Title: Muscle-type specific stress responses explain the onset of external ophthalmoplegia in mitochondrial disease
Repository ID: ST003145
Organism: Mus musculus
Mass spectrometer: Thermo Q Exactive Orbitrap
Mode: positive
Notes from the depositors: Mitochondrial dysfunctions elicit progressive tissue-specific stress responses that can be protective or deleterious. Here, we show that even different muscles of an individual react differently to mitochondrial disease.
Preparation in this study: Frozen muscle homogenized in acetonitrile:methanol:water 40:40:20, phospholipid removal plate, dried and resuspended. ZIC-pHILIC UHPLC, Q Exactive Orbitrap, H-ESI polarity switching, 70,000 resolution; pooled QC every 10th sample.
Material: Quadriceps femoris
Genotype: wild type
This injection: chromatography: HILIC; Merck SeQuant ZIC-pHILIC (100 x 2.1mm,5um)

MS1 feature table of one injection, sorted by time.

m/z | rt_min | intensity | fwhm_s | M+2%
583.377 | 1.81 | 5.1e5 | 9 | -
363.488 | 1.81 | 4.9e5 | 12 | -
637.305 | 1.81 | 3.3e5 | 9 | -
663.453 | 1.81 | 3.1e5 | 8 | -
381.055 | 1.81 | 2.9e5 | 9 | -
664.457 | 1.81 | 2.4e5 | 3 | -
488.395 | 1.81 | 2.3e5 | 7 | -
540.364 | 1.81 | 2.3e5 | 5 | -
386.363 | 1.81 | 1.9e5 | 8 | -
485.288 | 1.81 | 1.8e5 | 5 | -
70.925 | 1.81 | 1.6e5 | 6 | -
674.401 | 1.81 | 1.5e5 | 7 | -
344.316 | 1.82 | 2.0e6 | 15 | -
293.191 | 1.82 | 2.0e6 | 21 | -
327.289 | 1.82 | 1.8e6 | 14 | -
445.636 | 1.82 | 1.1e6 | 8 | -
440.410 | 1.82 | 1.1e6 | 14 | -
341.305 | 1.82 | 9.0e5 | 16 | -
383.400 | 1.82 | 8.9e5 | 21 | -
526.361 | 1.82 | 7.6e5 | 10 | -
366.373 | 1.82 | 7.2e5 | 15 | -
391.284 | 1.82 | 6.2e5 | 17 | -
433.781 | 1.82 | 6.1e5 | 14 | -
468.441 | 1.82 | 5.8e5 | 14 | -
338.325 | 1.82 | 5.3e5 | 7 | -
355.321 | 1.82 | 4.8e5 | 15 | -
399.347 | 1.82 | 3.7e5 | 12 | -
391.780 | 1.82 | 3.6e5 | 6 | -
421.309 | 1.82 | 3.6e5 | 10 | -
358.331 | 1.82 | 3.4e5 | 9 | -
419.316 | 1.82 | 3.3e5 | 10 | -
383.315 | 1.82 | 3.3e5 | 10 | -
414.357 | 1.82 | 3.0e5 | 14 | -
462.147 | 1.82 | 2.9e5 | 5 | -
385.331 | 1.82 | 2.7e5 | 9 | -
430.389 | 1.82 | 2.6e5 | 8 | -
413.362 | 1.82 | 2.6e5 | 9 | -
309.279 | 1.82 | 2.5e5 | 10 | -
480.309 | 1.82 | 2.4e5 | 5 | -
397.331 | 1.82 | 2.4e5 | 8 | -
703.707 | 1.82 | 2.1e5 | 6 | -
444.368 | 1.82 | 2.0e5 | 7 | -
502.410 | 1.82 | 1.7e5 | 7 | -
489.227 | 1.84 | 1.2e6 | 14 | -
330.300 | 1.84 | 9.5e5 | 17 | -
483.647 | 1.84 | 8.5e5 | 15 | -
371.315 | 1.84 | 6.4e5 | 12 | -
321.315 | 1.84 | 6.4e5 | 17 | -
526.313 | 1.84 | 4.2e5 | 9 | -
534.286 | 1.84 | 3.6e5 | 9 | -
742.637 | 1.84 | 3.3e5 | 8 | -
400.341 | 1.84 | 3.3e5 | 12 | -
438.379 | 1.84 | 3.1e5 | 12 | -
578.374 | 1.84 | 2.9e5 | 10 | -
510.318 | 1.84 | 2.4e5 | 6 | -
526.431 | 1.84 | 2.0e5 | 8 | -
334.310 | 1.86 | 1.3e6 | 16 | -
430.244 | 1.86 | 1.2e6 | 16 | -
358.295 | 1.86 | 1.1e6 | 15 | -
636.592 | 1.86 | 1.1e6 | 13 | -
585.374 | 1.86 | 8.5e5 | 16 | -
386.326 | 1.86 | 6.7e5 | 14 | -
337.274 | 1.86 | 6.4e5 | 15 | -
372.310 | 1.86 | 6.0e5 | 14 | -
321.241 | 1.86 | 5.9e5 | 20 | -
303.231 | 1.86 | 4.9e5 | 8 | -
215.143 | 1.86 | 4.9e5 | 31 | -
673.660 | 1.86 | 4.8e5 | 10 | -
405.273 | 1.86 | 4.7e5 | 14 | -
325.216 | 1.86 | 4.4e5 | 12 | -
235.242 | 1.86 | 3.3e5 | 9 | -
345.242 | 1.86 | 3.2e5 | 9 | -
353.305 | 1.86 | 3.0e5 | 9 | -
440.301 | 1.86 | 2.8e5 | 8 | -
462.322 | 1.86 | 2.8e5 | 10 | -
403.232 | 1.86 | 2.4e5 | 9 | -
84.584 | 1.86 | 2.3e5 | 9 | -
408.279 | 1.86 | 2.2e5 | 7 | -
253.253 | 1.88 | 1.8e6 | 13 | -
376.342 | 1.88 | 1.8e6 | 17 | -
344.279 | 1.88 | 1.4e6 | 14 | -
359.315 | 1.88 | 1.1e6 | 17 | -
355.284 | 1.88 | 1.0e6 | 17 | -
399.251 | 1.88 | 9.5e5 | 14 | -
444.332 | 1.88 | 8.9e5 | 15 | -
341.269 | 1.88 | 8.6e5 | 14 | -
323.258 | 1.88 | 8.3e5 | 15 | -
415.341 | 1.88 | 4.2e5 | 8 | -
319.300 | 1.88 | 3.9e5 | 9 | -
75.074 | 1.88 | 3.7e5 | 8 | -
378.265 | 1.88 | 3.3e5 | 9 | -
388.342 | 1.88 | 3.1e5 | 15 | -
394.353 | 1.88 | 3.0e5 | 10 | -
322.211 | 1.88 | 2.6e5 | 12 | -
484.384 | 1.88 | 2.2e5 | 7 | -
450.379 | 1.90 | 9.7e5 | 14 | -
420.332 | 1.90 | 7.1e5 | 12 | -
105.069 | 1.90 | 6.0e5 | 7 | -
360.310 | 1.90 | 5.6e5 | 17 | -
357.300 | 1.90 | 4.7e5 | 14 | -
